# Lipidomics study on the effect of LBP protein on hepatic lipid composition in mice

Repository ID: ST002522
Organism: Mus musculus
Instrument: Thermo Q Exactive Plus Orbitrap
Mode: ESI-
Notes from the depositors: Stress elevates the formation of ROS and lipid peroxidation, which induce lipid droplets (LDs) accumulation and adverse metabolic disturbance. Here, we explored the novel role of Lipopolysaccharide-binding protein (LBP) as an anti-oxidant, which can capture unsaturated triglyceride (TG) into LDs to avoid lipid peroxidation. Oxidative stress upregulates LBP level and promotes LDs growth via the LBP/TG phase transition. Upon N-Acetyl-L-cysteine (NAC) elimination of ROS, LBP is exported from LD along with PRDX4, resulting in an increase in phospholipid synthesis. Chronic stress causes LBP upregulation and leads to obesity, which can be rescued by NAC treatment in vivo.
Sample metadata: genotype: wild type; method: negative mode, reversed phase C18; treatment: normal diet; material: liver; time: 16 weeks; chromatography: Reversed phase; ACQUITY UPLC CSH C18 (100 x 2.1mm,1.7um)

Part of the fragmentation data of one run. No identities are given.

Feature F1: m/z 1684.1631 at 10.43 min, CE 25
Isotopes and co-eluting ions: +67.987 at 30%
MZ & Intensity \\
112.9838 & 100 \\
279.2307 & 18 \\
770.5661 & 13 \\
283.2636 & 6 \\

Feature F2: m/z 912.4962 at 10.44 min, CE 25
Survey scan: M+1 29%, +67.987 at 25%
MZ & Intensity \\
126.9032 & 100 \\
279.2312 & 15 \\
770.5702 & 8 \\
230.2311 & 5 \\
474.7385 & 4 \\
207.8314 & 4 \\
581.0257 & 4 \\
110.9382 & 4 \\

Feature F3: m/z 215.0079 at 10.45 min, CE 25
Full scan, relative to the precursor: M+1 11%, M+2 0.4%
MZ & Intensity \\
215.0079 & 100 \\
215.0573 & 1 \\

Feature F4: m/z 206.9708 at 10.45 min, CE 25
MZ & Intensity \\
162.9810 & 100 \\
206.9708 & 44 \\
118.9912 & 15 \\

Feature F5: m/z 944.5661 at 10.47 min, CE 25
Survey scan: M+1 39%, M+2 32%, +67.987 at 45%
MZ & Intensity \\
158.9767 & 100 \\
130.9820 & 45 \\
228.8421 & 12 \\
102.9870 & 10 \\
343.9779 & 8 \\
115.9191 & 8 \\
80.0904 & 7 \\
127.9155 & 7 \\
292.9695 & 6 \\

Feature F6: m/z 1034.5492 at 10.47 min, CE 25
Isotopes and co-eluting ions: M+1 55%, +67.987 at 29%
MZ & Intensity \\
112.9838 & 100 \\
180.9712 & 11 \\
248.9584 & 7 \\
136.9081 & 3 \\

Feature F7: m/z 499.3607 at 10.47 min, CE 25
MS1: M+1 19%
MZ & Intensity \\
125.0955 & 100 \\
255.2309 & 91 \\
499.3642 & 55 \\
187.0959 & 49 \\
261.1322 & 46 \\
243.1217 & 34 \\
110.9273 & 8 \\
144.8895 & 8 \\
117.8679 & 8 \\

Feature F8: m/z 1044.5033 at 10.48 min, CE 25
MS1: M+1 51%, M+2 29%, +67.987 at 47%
MZ & Intensity \\
146.9367 & 100 \\
190.9263 & 91 \\
102.9474 & 20 \\
174.9558 & 13 \\
756.6937 & 9 \\
447.7670 & 9 \\
78.1093 & 9 \\

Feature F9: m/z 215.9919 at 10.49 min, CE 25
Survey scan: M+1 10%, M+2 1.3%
MZ & Intensity \\
215.9915 & 100 \\
144.0071 & 2 \\
157.8611 & 1 \\

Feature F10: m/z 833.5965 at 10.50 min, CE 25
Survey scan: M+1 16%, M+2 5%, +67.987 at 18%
MZ & Intensity \\
280.2344 & 100 \\
279.2307 & 78 \\
773.5772 & 74 \\
281.2376 & 51 \\
284.2658 & 32 \\
283.2627 & 24 \\
285.2685 & 18 \\
772.5682 & 18 \\
282.2422 & 13 \\
771.5623 & 5 \\

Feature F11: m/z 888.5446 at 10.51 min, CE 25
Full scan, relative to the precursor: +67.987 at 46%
MZ & Intensity \\
102.9551 & 100 \\
96.9581 & 32 \\
208.8997 & 14 \\
570.7034 & 12 \\
410.3123 & 12 \\
116.0299 & 10 \\

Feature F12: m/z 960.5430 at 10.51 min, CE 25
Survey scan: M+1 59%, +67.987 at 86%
MZ & Intensity \\
174.9543 & 100 \\
146.9592 & 35 \\
303.2307 & 25 \\
102.9553 & 19 \\
766.5270 & 14 \\
824.4882 & 14 \\
110.9340 & 11 \\
230.7653 & 10 \\
550.9864 & 9 \\
112.9836 & 9 \\

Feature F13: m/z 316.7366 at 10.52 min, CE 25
MZ & Intensity \\
316.7368 & 100 \\
112.9839 & 3 \\

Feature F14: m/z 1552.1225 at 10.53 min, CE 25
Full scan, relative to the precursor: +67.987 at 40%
MZ & Intensity \\
303.2307 & 100 \\
766.5349 & 57 \\
283.2623 & 39 \\
480.3046 & 9 \\
259.2410 & 6 \\
301.5315 & 4 \\
767.5441 & 3 \\

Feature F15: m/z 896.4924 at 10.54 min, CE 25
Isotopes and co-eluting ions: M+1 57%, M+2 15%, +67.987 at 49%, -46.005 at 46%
MZ & Intensity \\
896.4924 & 100 \\
564.2581 & 44 \\
303.2303 & 26 \\
433.1866 & 23 \\
297.9987 & 20 \\
584.2286 & 18 \\
283.2621 & 11 \\
126.9030 & 11 \\
279.9881 & 7 \\
413.2202 & 7 \\

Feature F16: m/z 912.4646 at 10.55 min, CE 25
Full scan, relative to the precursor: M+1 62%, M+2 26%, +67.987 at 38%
MZ & Intensity \\
580.2318 & 100 \\
820.4559 & 73 \\
536.2421 & 41 \\
285.9756 & 32 \\
600.1988 & 22 \\
552.2339 & 20 \\
534.2244 & 14 \\
556.2083 & 10 \\
126.9036 & 8 \\
303.2314 & 7 \\

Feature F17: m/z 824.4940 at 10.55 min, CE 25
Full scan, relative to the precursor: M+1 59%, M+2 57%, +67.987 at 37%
MZ & Intensity \\
303.2304 & 100 \\
766.5345 & 38 \\
283.2619 & 38 \\
824.4911 & 37 \\
480.3055 & 11 \\
259.2423 & 6 \\
361.1897 & 5 \\
596.6138 & 4 \\
430.9759 & 4 \\
370.2443 & 4 \\

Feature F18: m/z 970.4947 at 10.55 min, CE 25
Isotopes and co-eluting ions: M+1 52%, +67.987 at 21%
MZ & Intensity \\
303.2303 & 100 \\
766.5384 & 86 \\
283.2619 & 47 \\
112.9838 & 41 \\
834.5254 & 10 \\
949.2426 & 9 \\
259.2417 & 8 \\
480.3044 & 8 \\
748.9195 & 7 \\
144.8991 & 7 \\

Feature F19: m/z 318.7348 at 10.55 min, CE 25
MZ & Intensity \\
318.7348 & 100 \\
110.9316 & 1 \\
247.8585 & 1 \\
138.0354 & 1 \\

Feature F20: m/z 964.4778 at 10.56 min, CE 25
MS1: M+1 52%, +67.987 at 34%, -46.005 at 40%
MZ & Intensity \\
896.4918 & 100 \\
174.9534 & 27 \\
564.2587 & 23 \\
303.2297 & 18 \\
297.9998 & 9 \\
433.1862 & 9 \\
493.0304 & 7 \\
372.0569 & 7 \\
935.1522 & 7 \\
126.8606 & 7 \\

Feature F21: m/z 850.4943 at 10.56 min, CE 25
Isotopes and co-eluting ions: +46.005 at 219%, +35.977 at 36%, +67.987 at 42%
MZ & Intensity \\
303.2306 & 100 \\
283.2625 & 43 \\
766.5371 & 33 \\
480.3067 & 8 \\
121.0949 & 5 \\
517.2418 & 5 \\
394.4630 & 5 \\
675.0637 & 4 \\
140.0108 & 4 \\
192.2093 & 4 \\

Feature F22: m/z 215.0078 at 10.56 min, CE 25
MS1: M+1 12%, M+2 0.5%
MZ & Intensity \\
215.0079 & 100 \\
214.9588 & 1 \\
215.0557 & 1 \\

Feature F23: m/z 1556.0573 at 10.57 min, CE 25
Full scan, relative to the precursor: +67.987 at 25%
MZ & Intensity \\
303.2307 & 100 \\
766.5349 & 41 \\
283.2627 & 39 \\
480.3075 & 8 \\
304.2343 & 7 \\
259.2414 & 6 \\
768.5364 & 4 \\
767.5336 & 4 \\
845.9166 & 3 \\
410.0525 & 3 \\

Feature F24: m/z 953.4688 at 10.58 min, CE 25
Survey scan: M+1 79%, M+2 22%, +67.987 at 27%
MZ & Intensity \\
529.2221 & 100 \\
621.2298 & 23 \\
549.1891 & 23 \\
308.9691 & 20 \\
499.2073 & 15 \\
907.4752 & 13 \\
861.4586 & 11 \\
196.1041 & 11 \\
486.9475 & 9 \\
694.5026 & 9 \\

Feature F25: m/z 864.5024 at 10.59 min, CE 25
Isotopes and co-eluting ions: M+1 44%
MZ & Intensity \\
96.9583 & 100 \\
327.2315 & 7 \\
303.2328 & 5 \\
804.5845 & 5 \\
79.9556 & 5 \\

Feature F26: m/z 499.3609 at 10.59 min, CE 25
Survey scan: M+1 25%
MZ & Intensity \\
255.2314 & 100 \\
125.0953 & 90 \\
187.0950 & 52 \\
261.1325 & 50 \\
243.1220 & 43 \\
499.3645 & 40 \\
97.0640 & 8 \\
320.1137 & 7 \\
120.9549 & 7 \\
126.9016 & 7 \\

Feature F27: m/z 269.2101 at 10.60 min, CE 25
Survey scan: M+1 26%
MZ & Intensity \\
269.2100 & 100 \\
225.2195 & 3 \\

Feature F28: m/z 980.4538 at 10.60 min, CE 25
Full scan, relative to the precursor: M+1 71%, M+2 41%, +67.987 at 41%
MZ & Intensity \\
580.2309 & 100 \\
820.4531 & 66 \\
146.9374 & 36 \\
536.2416 & 34 \\
912.4595 & 34 \\
600.2001 & 32 \\
190.9270 & 15 \\
285.9773 & 15 \\
534.2288 & 13 \\
102.9467 & 13 \\

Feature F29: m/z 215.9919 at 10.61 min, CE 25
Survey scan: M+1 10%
MZ & Intensity \\
215.9920 & 100 \\
144.0068 & 2 \\

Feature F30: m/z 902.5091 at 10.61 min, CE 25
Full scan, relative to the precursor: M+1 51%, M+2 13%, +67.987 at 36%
MZ & Intensity \\
303.2308 & 100 \\
766.5354 & 73 \\
283.2624 & 37 \\
480.3067 & 9 \\
112.9839 & 8 \\
834.5187 & 7 \\
259.2419 & 5 \\

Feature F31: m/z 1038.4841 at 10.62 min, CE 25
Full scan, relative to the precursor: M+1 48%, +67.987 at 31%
MZ & Intensity \\
766.5353 & 100 \\
303.2306 & 86 \\
112.9839 & 68 \\
283.2625 & 35 \\
834.5249 & 24 \\
136.9074 & 11 \\
131.8369 & 10 \\
480.3059 & 10 \\
577.0231 & 9 \\
144.8846 & 9 \\

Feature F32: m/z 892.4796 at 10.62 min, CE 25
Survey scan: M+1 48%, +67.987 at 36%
MZ & Intensity \\
303.2301 & 100 \\
824.4924 & 53 \\
766.5333 & 43 \\
283.2635 & 28 \\
102.9554 & 18 \\
126.9033 & 13 \\
691.1537 & 9 \\
303.2645 & 8 \\
381.0062 & 8 \\
312.3067 & 8 \\

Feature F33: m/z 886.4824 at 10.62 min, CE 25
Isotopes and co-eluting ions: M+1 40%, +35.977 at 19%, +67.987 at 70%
MZ & Intensity \\
96.9584 & 100 \\
303.2309 & 15 \\
283.2629 & 12 \\
241.0108 & 8 \\
565.3900 & 5 \\
112.9842 & 5 \\
143.8227 & 4 \\
112.0349 & 4 \\

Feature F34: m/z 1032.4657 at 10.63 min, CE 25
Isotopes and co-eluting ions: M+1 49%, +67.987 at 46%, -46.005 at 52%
MZ & Intensity \\
896.4976 & 100 \\
174.9546 & 59 \\
663.9478 & 14 \\
148.9359 & 11 \\
557.0680 & 11 \\
199.9306 & 11 \\
77.9035 & 11 \\
431.8423 & 10 \\
207.2471 & 10 \\

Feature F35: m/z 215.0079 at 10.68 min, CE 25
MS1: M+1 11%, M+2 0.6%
MZ & Intensity \\
215.0076 & 100 \\
214.9591 & 1 \\
215.0562 & 1 \\
214.9686 & 1 \\

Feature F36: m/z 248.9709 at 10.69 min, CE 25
MZ & Intensity \\
248.9713 & 100 \\
112.9838 & 96 \\
180.9103 & 12 \\

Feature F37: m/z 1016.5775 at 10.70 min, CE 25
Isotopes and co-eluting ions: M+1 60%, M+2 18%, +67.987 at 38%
MZ & Intensity \\
112.9838 & 100 \\
88.8810 & 10 \\
180.9705 & 9 \\
946.7614 & 9 \\
841.4305 & 7 \\

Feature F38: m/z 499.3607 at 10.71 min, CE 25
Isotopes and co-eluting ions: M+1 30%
MZ & Intensity \\
125.0953 & 100 \\
255.2308 & 94 \\
261.1325 & 57 \\
499.3633 & 45 \\
187.0952 & 42 \\
243.1211 & 39 \\
170.8871 & 10 \\
97.0641 & 9 \\
337.0359 & 8 \\
478.2756 & 8 \\

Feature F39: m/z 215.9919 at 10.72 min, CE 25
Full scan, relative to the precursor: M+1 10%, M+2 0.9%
MZ & Intensity \\
215.9917 & 100 \\
144.0070 & 2 \\

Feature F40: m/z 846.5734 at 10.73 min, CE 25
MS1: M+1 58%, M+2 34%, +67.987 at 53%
MZ & Intensity \\
305.2463 & 100 \\
796.5814 & 39 \\
283.2617 & 27 \\
508.3352 & 4 \\
279.2315 & 4 \\
110.9294 & 4 \\

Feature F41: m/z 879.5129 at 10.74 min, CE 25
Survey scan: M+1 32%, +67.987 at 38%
MZ & Intensity \\
279.2311 & 100 \\
743.5386 & 75 \\
280.2348 & 51 \\
283.2633 & 31 \\
742.5267 & 19 \\
284.2661 & 13 \\
811.5273 & 12 \\
112.9836 & 9 \\
481.3123 & 5 \\
669.9152 & 4 \\

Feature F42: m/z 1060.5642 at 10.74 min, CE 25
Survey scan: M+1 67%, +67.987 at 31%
MZ & Intensity \\
112.9839 & 100 \\
180.9709 & 10 \\
256.1439 & 6 \\
301.8318 & 6 \\
951.9553 & 6 \\
634.8594 & 5 \\
326.3086 & 5 \\
382.9427 & 5 \\
290.6902 & 5 \\

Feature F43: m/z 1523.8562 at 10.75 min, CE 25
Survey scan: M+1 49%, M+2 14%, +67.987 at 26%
MZ & Intensity \\
306.0807 & 100 \\
328.0627 & 95 \\
87.0069 & 42 \\
1454.8704 & 36 \\
1147.7777 & 20 \\
158.0444 & 19 \\
301.5479 & 19 \\
184.0208 & 14 \\
101.0228 & 12 \\
310.0536 & 11 \\

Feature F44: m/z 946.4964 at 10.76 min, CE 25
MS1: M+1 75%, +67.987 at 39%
MZ & Intensity \\
279.2308 & 100 \\
742.5352 & 86 \\
112.9838 & 39 \\
283.2622 & 29 \\
810.5172 & 18 \\
480.3050 & 5 \\
570.1957 & 5 \\
168.0320 & 5 \\
110.9309 & 4 \\
163.0074 & 4 \\

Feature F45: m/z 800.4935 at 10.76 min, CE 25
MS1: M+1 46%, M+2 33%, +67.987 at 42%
MZ & Intensity \\
279.2310 & 100 \\
800.4936 & 45 \\
742.5377 & 37 \\
283.2637 & 30 \\
327.2308 & 5 \\
263.1357 & 3 \\
100.8781 & 3 \\
143.8980 & 3 \\

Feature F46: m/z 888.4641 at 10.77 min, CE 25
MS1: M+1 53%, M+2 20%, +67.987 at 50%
MZ & Intensity \\
796.4518 & 100 \\
580.2327 & 92 \\
112.9841 & 52 \\
576.1995 & 46 \\
536.2398 & 31 \\
285.9767 & 24 \\
532.2089 & 17 \\
530.1942 & 14 \\
552.2361 & 13 \\
534.2260 & 13 \\

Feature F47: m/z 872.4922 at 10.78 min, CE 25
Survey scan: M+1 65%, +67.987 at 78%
MZ & Intensity \\
872.4938 & 100 \\
564.2599 & 29 \\
279.2319 & 27 \\
560.2264 & 17 \\
409.1891 & 16 \\
297.9993 & 13 \\
112.9838 & 11 \\
283.2633 & 11 \\
96.9584 & 9 \\
327.2315 & 9 \\

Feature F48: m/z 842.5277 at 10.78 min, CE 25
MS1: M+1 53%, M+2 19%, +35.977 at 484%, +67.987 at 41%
MZ & Intensity \\
327.2305 & 100 \\
774.5405 & 80 \\
283.2412 & 42 \\
464.3111 & 30 \\
96.9584 & 24 \\
228.8887 & 10 \\
119.9744 & 9 \\
125.8764 & 9 \\
783.1968 & 9 \\
210.7699 & 8 \\

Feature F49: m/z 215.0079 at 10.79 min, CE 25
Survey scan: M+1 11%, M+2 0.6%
MZ & Intensity \\
215.0078 & 100 \\
215.0569 & 1 \\
215.0468 & 1 \\

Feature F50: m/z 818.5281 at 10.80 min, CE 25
MZ & Intensity \\
281.2467 & 100 \\
331.2620 & 73 \\
758.5674 & 72 \\
750.5399 & 33 \\
269.2466 & 30 \\
267.2308 & 27 \\
295.2617 & 24 \\
436.2806 & 10 \\
283.2624 & 10 \\
255.2314 & 5 \\

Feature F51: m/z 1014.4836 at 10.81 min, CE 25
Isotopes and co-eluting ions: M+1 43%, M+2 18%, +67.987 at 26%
MZ & Intensity \\
742.5357 & 100 \\
279.2316 & 95 \\
112.9840 & 81 \\
810.5188 & 32 \\
283.2620 & 31 \\
136.9077 & 16 \\
180.9711 & 15 \\
110.9293 & 14 \\
180.8959 & 13 \\
983.6768 & 12 \\

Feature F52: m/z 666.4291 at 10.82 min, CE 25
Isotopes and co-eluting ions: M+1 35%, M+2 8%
MZ & Intensity \\
126.9032 & 100 \\

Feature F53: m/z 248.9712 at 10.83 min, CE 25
MZ & Intensity \\
248.9713 & 100 \\
112.9838 & 97 \\
180.9107 & 14 \\

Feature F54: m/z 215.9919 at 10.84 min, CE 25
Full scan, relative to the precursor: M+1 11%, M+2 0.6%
MZ & Intensity \\
215.9918 & 100 \\
144.0070 & 2 \\

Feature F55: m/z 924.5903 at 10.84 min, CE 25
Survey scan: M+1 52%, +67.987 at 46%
MZ & Intensity \\
112.9839 & 100 \\
856.5230 & 9 \\
766.3873 & 5 \\
144.9021 & 5 \\
778.8603 & 5 \\
532.5579 & 5 \\
305.2491 & 4 \\

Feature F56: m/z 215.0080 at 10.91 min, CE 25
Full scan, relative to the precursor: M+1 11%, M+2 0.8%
MZ & Intensity \\
215.0078 & 100 \\
215.0568 & 1 \\
215.0468 & 1 \\

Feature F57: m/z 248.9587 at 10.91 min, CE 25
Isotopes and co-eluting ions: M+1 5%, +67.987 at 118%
MZ & Intensity \\
112.9838 & 100 \\
180.9106 & 14 \\

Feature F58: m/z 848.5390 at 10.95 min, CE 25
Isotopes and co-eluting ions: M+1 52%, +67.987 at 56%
MZ & Intensity \\
303.2309 & 100 \\
780.5530 & 54 \\
297.2772 & 53 \\
227.1237 & 18 \\
227.1002 & 7 \\
219.9339 & 6 \\
790.3047 & 6 \\

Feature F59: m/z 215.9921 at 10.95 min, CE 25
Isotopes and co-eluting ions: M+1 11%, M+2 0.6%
MZ & Intensity \\
215.9916 & 100 \\
144.0070 & 2 \\

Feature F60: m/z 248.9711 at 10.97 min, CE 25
MZ & Intensity \\
112.9838 & 100 \\
248.9713 & 67 \\
180.9106 & 13 \\
136.9079 & 3 \\

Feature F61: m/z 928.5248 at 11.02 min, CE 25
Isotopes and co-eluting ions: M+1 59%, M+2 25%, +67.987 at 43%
MZ & Intensity \\
329.2461 & 100 \\
792.5475 & 81 \\
283.2616 & 35 \\
285.2559 & 22 \\
229.1750 & 18 \\
126.9031 & 13 \\
480.3051 & 10 \\
263.1157 & 10 \\
626.0433 & 8 \\
112.9842 & 8 \\

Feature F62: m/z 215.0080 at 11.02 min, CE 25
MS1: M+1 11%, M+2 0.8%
MZ & Intensity \\
215.0078 & 100 \\
214.9585 & 1 \\
215.0562 & 1 \\

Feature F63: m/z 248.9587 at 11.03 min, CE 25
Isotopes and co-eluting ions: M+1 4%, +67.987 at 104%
MZ & Intensity \\
112.9838 & 100 \\
180.9105 & 13 \\

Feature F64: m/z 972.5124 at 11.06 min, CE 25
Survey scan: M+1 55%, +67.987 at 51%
MZ & Intensity \\
305.2464 & 100 \\
768.5509 & 91 \\
283.2620 & 40 \\
112.9838 & 28 \\
836.5300 & 14 \\
279.3499 & 8 \\
577.5532 & 8 \\
110.9380 & 8 \\

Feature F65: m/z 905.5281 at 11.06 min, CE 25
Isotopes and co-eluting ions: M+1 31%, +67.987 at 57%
MZ & Intensity \\
305.2470 & 100 \\
769.5534 & 98 \\
306.2500 & 71 \\
283.2632 & 42 \\
284.2667 & 23 \\
768.5433 & 17 \\
230.2545 & 11 \\
837.5377 & 11 \\
388.4533 & 10 \\
112.9839 & 9 \\

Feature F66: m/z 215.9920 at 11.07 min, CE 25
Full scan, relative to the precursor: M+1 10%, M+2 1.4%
MZ & Intensity \\
215.9917 & 100 \\
144.0075 & 2 \\

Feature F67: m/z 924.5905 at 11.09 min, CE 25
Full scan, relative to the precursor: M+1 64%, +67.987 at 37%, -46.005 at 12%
MZ & Intensity \\
112.9839 & 100 \\
569.0834 & 7 \\
161.9916 & 6 \\
432.7585 & 6 \\

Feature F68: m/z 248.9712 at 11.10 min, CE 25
MZ & Intensity \\
112.9838 & 100 \\
248.9714 & 69 \\
180.9106 & 13 \\
136.9081 & 4 \\

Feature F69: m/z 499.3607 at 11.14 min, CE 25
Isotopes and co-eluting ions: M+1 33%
MZ & Intensity \\
255.2308 & 100 \\
125.0954 & 94 \\
261.1325 & 63 \\
187.0953 & 49 \\
499.3617 & 46 \\
243.1226 & 46 \\
158.9756 & 27 \\
294.8846 & 26 \\
226.9633 & 13 \\
126.9037 & 11 \\

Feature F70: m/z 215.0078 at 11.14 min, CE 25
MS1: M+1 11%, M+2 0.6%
MZ & Intensity \\
215.0077 & 100 \\
215.0570 & 1 \\
215.0467 & 1 \\
215.1271 & 1 \\

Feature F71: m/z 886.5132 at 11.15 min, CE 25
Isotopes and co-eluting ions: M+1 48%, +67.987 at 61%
MZ & Intensity \\
303.2307 & 100 \\
750.5383 & 81 \\
112.9837 & 9 \\
464.3036 & 9 \\
259.2403 & 8 \\
229.1852 & 7 \\
818.5250 & 6 \\
314.8227 & 5 \\
147.9717 & 5 \\
168.0417 & 5 \\

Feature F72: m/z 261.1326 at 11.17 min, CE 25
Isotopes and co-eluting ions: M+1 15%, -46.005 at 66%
MZ & Intensity \\
187.0955 & 100 \\
261.1331 & 48 \\
125.0953 & 42 \\
126.9035 & 16 \\
214.9255 & 8 \\
228.8331 & 7 \\
168.0356 & 4 \\
104.0998 & 4 \\
150.0662 & 3 \\
192.9722 & 3 \\

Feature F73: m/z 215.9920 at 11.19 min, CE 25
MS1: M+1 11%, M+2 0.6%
MZ & Intensity \\
215.9920 & 100 \\
144.0072 & 2 \\

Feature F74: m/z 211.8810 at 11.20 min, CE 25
MZ & Intensity \\
126.9031 & 100 \\
211.8808 & 23 \\

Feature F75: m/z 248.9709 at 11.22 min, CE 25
MZ & Intensity \\
112.9838 & 100 \\
248.9714 & 88 \\
180.9107 & 13 \\

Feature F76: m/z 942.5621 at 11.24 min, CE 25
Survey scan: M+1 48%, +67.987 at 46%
MZ & Intensity \\
112.9839 & 100 \\
180.9708 & 6 \\
593.0104 & 3 \\

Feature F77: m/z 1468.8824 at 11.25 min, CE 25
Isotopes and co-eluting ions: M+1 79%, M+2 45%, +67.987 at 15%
MZ & Intensity \\
306.0797 & 100 \\
1468.8618 & 59 \\
87.0071 & 29 \\
514.1811 & 25 \\
292.0980 & 23 \\
385.7988 & 22 \\
187.8948 & 20 \\

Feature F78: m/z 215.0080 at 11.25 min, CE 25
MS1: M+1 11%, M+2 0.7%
MZ & Intensity \\
215.0079 & 100 \\
214.9581 & 1 \\
215.0559 & 1 \\
215.1270 & 1 \\

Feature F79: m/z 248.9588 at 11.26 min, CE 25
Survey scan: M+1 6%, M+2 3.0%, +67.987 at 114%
MZ & Intensity \\
112.9838 & 100 \\
180.9106 & 12 \\

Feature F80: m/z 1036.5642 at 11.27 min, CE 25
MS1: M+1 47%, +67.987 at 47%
MZ & Intensity \\
112.9838 & 100 \\
180.9720 & 9 \\
248.9590 & 6 \\
916.2195 & 4 \\
862.3185 & 3 \\
166.0036 & 3 \\

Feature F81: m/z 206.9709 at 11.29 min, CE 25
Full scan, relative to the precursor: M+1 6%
MZ & Intensity \\
162.9810 & 100 \\
206.9709 & 48 \\
118.9912 & 16 \\
164.8933 & 5 \\
121.0280 & 4 \\

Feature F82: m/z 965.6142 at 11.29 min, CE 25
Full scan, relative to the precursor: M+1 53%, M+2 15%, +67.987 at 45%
MZ & Intensity \\
112.9838 & 100 \\
769.6197 & 15 \\
180.9711 & 10 \\
144.0256 & 5 \\

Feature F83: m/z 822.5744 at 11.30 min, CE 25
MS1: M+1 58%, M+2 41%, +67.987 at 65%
MZ & Intensity \\
281.2467 & 100 \\
772.5801 & 42 \\
283.2622 & 32 \\
168.0425 & 4 \\
281.2112 & 4 \\
508.3374 & 3 \\

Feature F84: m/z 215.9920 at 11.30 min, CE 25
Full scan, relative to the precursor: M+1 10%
MZ & Intensity \\
215.9915 & 100 \\
144.0073 & 2 \\

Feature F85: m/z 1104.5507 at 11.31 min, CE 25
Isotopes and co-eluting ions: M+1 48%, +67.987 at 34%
MZ & Intensity \\
112.9838 & 100 \\
248.9583 & 22 \\
180.9712 & 20 \\
180.8980 & 7 \\
136.9079 & 6 \\
316.9461 & 4 \\
197.9078 & 4 \\
199.1977 & 3 \\
434.5120 & 3 \\

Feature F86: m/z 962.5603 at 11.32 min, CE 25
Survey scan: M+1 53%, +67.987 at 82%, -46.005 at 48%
MZ & Intensity \\
174.9543 & 100 \\
146.9593 & 33 \\
916.6607 & 5 \\
118.9647 & 5 \\
168.0431 & 4 \\
84.9443 & 4 \\
607.2499 & 3 \\
144.8893 & 3 \\
313.3047 & 3 \\

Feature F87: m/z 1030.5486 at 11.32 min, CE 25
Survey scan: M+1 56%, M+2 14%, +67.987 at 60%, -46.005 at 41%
MZ & Intensity \\
174.9542 & 100 \\
242.9413 & 13 \\
146.9598 & 11 \\
112.9844 & 3 \\

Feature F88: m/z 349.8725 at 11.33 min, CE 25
MZ & Intensity \\
349.8723 & 100 \\
126.9035 & 11 \\

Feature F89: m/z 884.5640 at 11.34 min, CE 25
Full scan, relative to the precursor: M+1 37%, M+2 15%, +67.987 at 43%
MZ & Intensity \\
96.9583 & 100 \\
303.2302 & 24 \\
304.2346 & 17 \\
311.2948 & 11 \\
312.2971 & 8 \\
824.5978 & 6 \\
79.9557 & 5 \\
823.6158 & 4 \\
413.0792 & 4 \\
168.0447 & 4 \\

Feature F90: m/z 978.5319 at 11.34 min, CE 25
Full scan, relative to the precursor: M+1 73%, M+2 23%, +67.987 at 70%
MZ & Intensity \\
146.9367 & 100 \\
190.9267 & 53 \\
102.9471 & 41 \\
292.3023 & 5 \\
211.0542 & 5 \\
103.9181 & 5 \\
127.9466 & 5 \\

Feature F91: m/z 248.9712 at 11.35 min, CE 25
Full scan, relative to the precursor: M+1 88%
MZ & Intensity \\
248.9714 & 100 \\
112.9838 & 46 \\
180.9101 & 4 \\

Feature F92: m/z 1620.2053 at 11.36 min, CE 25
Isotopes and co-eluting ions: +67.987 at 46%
MZ & Intensity \\
281.2463 & 100 \\
772.5843 & 74 \\
283.2626 & 19 \\
229.4249 & 10 \\
454.6347 & 10 \\
604.5005 & 9 \\
155.9764 & 8 \\
118.8291 & 8 \\
175.0905 & 8 \\
445.0847 & 8 \\

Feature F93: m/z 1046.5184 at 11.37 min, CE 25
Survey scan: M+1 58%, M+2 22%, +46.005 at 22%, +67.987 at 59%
MZ & Intensity \\
146.9367 & 100 \\
190.9266 & 92 \\
102.9470 & 31 \\
618.3495 & 10 \\
174.9536 & 10 \\
110.9234 & 10 \\
916.0244 & 10 \\
258.9150 & 9 \\
80.0103 & 9 \\
149.8215 & 9 \\

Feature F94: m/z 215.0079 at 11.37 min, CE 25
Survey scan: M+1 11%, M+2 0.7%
MZ & Intensity \\
215.0079 & 100 \\
215.0565 & 1 \\
214.9590 & 1 \\
215.1269 & 1 \\

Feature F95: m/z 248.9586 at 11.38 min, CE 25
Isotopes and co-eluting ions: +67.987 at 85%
MZ & Intensity \\
112.9838 & 100 \\
180.9103 & 10 \\
136.9085 & 3 \\

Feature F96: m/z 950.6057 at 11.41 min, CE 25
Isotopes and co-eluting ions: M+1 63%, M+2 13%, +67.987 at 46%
MZ & Intensity \\
112.9838 & 100 \\
754.3580 & 6 \\
219.9175 & 6 \\
174.8572 & 6 \\

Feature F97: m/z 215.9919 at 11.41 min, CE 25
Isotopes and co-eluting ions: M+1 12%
MZ & Intensity \\
215.9917 & 100 \\
144.0070 & 2 \\

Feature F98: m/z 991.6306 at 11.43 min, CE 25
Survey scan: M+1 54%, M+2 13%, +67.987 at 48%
MZ & Intensity \\
112.9838 & 100 \\
795.6353 & 15 \\
180.9706 & 13 \\
227.7384 & 11 \\
740.2225 & 7 \\
293.8535 & 7 \\
365.3598 & 6 \\
413.8269 & 6 \\
386.9164 & 6 \\
289.2779 & 6 \\

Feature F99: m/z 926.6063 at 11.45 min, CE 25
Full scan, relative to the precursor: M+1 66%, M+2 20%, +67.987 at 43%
MZ & Intensity \\
112.9839 & 100 \\
230.2666 & 8 \\
279.0151 & 5 \\
135.1783 & 5 \\
132.8975 & 5 \\
110.9298 & 5 \\
161.9537 & 5 \\

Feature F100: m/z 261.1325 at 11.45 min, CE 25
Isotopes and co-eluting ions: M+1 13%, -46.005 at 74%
MZ & Intensity \\
187.0956 & 100 \\
261.1330 & 56 \\
125.0953 & 41 \\
126.9033 & 18 \\
214.9252 & 6 \\
192.9713 & 5 \\
216.9415 & 3 \\
126.9127 & 3 \\
132.8672 & 3 \\

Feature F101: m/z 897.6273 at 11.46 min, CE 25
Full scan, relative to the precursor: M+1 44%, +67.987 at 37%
MZ & Intensity \\
112.9839 & 100 \\
769.6188 & 14 \\
524.9823 & 5 \\
835.7901 & 5 \\
699.2285 & 5 \\
130.0975 & 4 \\
872.5728 & 4 \\
293.1248 & 4 \\

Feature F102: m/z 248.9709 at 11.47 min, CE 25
MZ & Intensity \\
248.9713 & 100 \\
112.9838 & 88 \\
180.9105 & 11 \\

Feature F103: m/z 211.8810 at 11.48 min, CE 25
MZ & Intensity \\
126.9032 & 100 \\
211.8807 & 21 \\

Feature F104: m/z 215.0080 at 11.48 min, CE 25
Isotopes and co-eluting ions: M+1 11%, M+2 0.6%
MZ & Intensity \\
215.0079 & 100 \\
214.9588 & 1 \\
215.1250 & 1 \\
215.0562 & 1 \\

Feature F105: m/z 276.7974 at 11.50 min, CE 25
MZ & Intensity \\
276.7975 & 100 \\
126.9032 & 38 \\
174.9539 & 4 \\
209.0782 & 2 \\
145.8171 & 2 \\
144.8730 & 2 \\
97.0290 & 2 \\
163.1194 & 2 \\

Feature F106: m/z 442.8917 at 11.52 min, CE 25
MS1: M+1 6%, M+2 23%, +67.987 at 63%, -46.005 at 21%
MZ & Intensity \\
102.9554 & 100 \\
238.9311 & 32 \\
112.9837 & 30 \\
208.9765 & 18 \\
306.8605 & 16 \\
392.1855 & 16 \\
126.8388 & 14 \\
116.0543 & 13 \\

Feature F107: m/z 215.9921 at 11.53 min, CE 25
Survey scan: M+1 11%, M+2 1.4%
MZ & Intensity \\
215.9915 & 100 \\
144.0073 & 2 \\

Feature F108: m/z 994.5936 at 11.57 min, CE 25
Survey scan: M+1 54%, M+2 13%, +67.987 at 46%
MZ & Intensity \\
112.9838 & 100 \\
180.9710 & 7 \\
632.1865 & 5 \\
230.2781 & 5 \\
230.2546 & 4 \\
561.8351 & 4 \\
82.9587 & 4 \\

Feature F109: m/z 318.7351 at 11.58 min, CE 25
MZ & Intensity \\
318.7349 & 100 \\
227.2177 & 3 \\
138.9048 & 2 \\
126.9028 & 2 \\
252.8659 & 1 \\
182.8949 & 1 \\
193.2315 & 1 \\
89.9322 & 1 \\
79.0575 & 1 \\
122.0487 & 1 \\

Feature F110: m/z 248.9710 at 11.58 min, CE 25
MZ & Intensity \\
112.9838 & 100 \\
248.9714 & 95 \\
180.9108 & 12 \\

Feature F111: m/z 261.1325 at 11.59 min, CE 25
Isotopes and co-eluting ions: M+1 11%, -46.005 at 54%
MZ & Intensity \\
187.0956 & 100 \\
261.1328 & 52 \\
125.0953 & 40 \\
126.9034 & 17 \\
214.9250 & 6 \\
110.9275 & 4 \\

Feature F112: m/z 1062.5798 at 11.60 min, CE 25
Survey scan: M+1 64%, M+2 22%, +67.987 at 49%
MZ & Intensity \\
112.9837 & 100 \\
248.9576 & 10 \\
180.9696 & 9 \\
280.2902 & 8 \\
282.9943 & 8 \\
82.0592 & 7 \\

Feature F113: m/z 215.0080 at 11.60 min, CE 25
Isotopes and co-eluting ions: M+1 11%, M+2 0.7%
MZ & Intensity \\
215.0079 & 100 \\
214.9581 & 1 \\
215.1268 & 1 \\

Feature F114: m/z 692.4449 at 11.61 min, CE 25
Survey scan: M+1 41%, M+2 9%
MZ & Intensity \\
126.9031 & 100 \\

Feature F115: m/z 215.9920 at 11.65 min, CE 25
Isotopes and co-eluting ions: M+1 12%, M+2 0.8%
MZ & Intensity \\
215.9914 & 100 \\
144.0071 & 2 \\

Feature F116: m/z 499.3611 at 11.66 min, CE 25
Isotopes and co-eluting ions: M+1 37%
MZ & Intensity \\
255.2312 & 100 \\
125.0952 & 92 \\
261.1317 & 43 \\
499.3610 & 41 \\
187.0966 & 39 \\
243.1221 & 33 \\
294.8855 & 25 \\
226.9636 & 17 \\
158.9770 & 16 \\
174.9547 & 12 \\

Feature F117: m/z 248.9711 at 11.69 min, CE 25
MZ & Intensity \\
112.9838 & 100 \\
248.9714 & 85 \\
180.9107 & 11 \\
136.9078 & 3 \\

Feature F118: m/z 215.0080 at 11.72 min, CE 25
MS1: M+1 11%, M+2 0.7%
MZ & Intensity \\
215.0079 & 100 \\
215.0571 & 1 \\
215.1268 & 1 \\
215.0471 & 1 \\
